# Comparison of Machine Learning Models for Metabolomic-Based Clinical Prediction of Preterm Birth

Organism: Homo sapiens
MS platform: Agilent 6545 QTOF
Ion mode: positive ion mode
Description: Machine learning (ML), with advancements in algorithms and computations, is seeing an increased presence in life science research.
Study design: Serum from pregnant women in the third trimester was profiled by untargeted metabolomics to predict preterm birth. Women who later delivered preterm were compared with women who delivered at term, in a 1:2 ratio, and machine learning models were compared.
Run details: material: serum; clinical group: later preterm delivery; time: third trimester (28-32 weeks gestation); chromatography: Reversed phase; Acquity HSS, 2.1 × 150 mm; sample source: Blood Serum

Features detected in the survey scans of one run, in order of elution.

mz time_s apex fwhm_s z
316.136 77 1.0e3 5 -
176.127 77 9.2e2 4 -
230.138 77 9.1e2 4 -
337.152 77 9.1e2 3 -
171.112 77 8.8e2 4 -
56.049 77 7.2e2 3 -
217.124 77 7.2e2 4 -
243.136 77 6.9e2 4 -
230.112 77 6.7e2 3 -
170.012 77 6.4e2 6 -
180.101 77 4.4e3 4 -
89.070 77 2.3e3 5 -
214.106 77 1.9e3 4 -
110.059 77 1.8e3 5 -
236.998 77 1.3e3 5 -
119.036 77 1.3e3 5 -
233.099 77 1.1e3 7 -
176.549 77 8.7e2 7 -
281.184 77 6.5e2 4 -
111.054 77 6.5e2 7 -
226.044 77 6.4e2 6 -
405.025 77 6.1e2 4 -
217.067 77 4.6e3 8 -
139.074 77 1.6e3 6 -
305.119 77 1.2e3 6 -
209.089 77 1.0e3 8 -
242.101 77 9.2e2 4 -
315.001 77 7.8e2 5 -
263.109 77 7.1e2 6 -
323.027 77 6.5e2 6 -
188.060 78 6.9e2 8 -
214.068 78 3.5e3 9 -
245.099 78 1.9e3 8 -
150.018 78 1.9e3 7 -
172.040 78 9.8e2 6 -
162.017 78 8.0e2 8 -
326.991 78 7.0e2 4 -
269.185 78 6.5e2 8 -
261.093 78 1.5e3 9 -
244.993 79 3.9e3 7 -
193.973 79 1.2e3 5 -
159.063 79 3.6e3 7 -
234.999 79 1.0e3 5 -
357.006 80 6.9e2 7 -
337.040 81 2.5e3 13 -
201.073 81 1.5e3 17 -
200.089 82 4.7e3 8 -
184.058 82 1.7e3 10 -
213.036 83 1.7e3 7 -
259.024 83 1.0e3 14 -
216.050 83 8.4e2 9 -
112.530 83 1.3e3 16 -
186.036 84 6.1e2 5 -
134.107 85 1.4e3 4 -
66.004 85 1.7e3 15 -
156.036 85 1.1e3 14 -
286.044 86 7.5e2 11 -
269.053 86 2.0e3 12 -
191.971 87 6.2e2 12 -
158.051 87 7.3e2 8 -
137.019 88 9.0e2 13 -
86.517 88 2.3e3 11 -
172.059 88 1.8e3 6 -
117.054 88 1.1e3 6 -
188.000 88 9.4e2 15 -
133.033 89 3.8e3 5 -
244.081 89 8.5e2 13 -
224.127 89 1.1e3 7 -
94.504 89 9.4e2 12 -
146.117 89 6.8e2 6 -
88.932 90 8.7e2 11 -
72.937 91 1.6e3 76 -
312.110 91 4.6e3 5 1
295.157 91 1.5e3 11 -
143.117 91 9.2e2 6 -
249.028 91 1.5e3 5 -
176.029 91 1.1e3 5 -
215.088 92 3.6e3 7 -
228.083 92 2.0e3 12 -
162.997 92 8.3e2 5 -
213.123 92 2.9e3 7 -
196.096 92 8.4e2 6 -
201.030 93 9.6e2 5 -
334.091 93 9.4e2 6 -
282.190 93 1.3e3 6 -
250.104 93 1.2e3 5 -
365.140 93 8.8e2 8 -
229.068 94 3.1e3 10 1
179.048 94 7.8e2 4 -
291.069 94 2.5e3 6 1
154.084 94 3.3e3 5 -
316.135 94 2.3e3 7 -
176.066 95 4.1e3 6 1
280.090 95 1.9e3 7 -
285.178 95 7.4e2 4 -
217.154 95 6.8e2 5 -
191.023 95 7.5e2 7 -
366.142 95 6.4e2 5 -
128.070 95 3.0e3 6 -
262.096 95 1.5e3 7 -
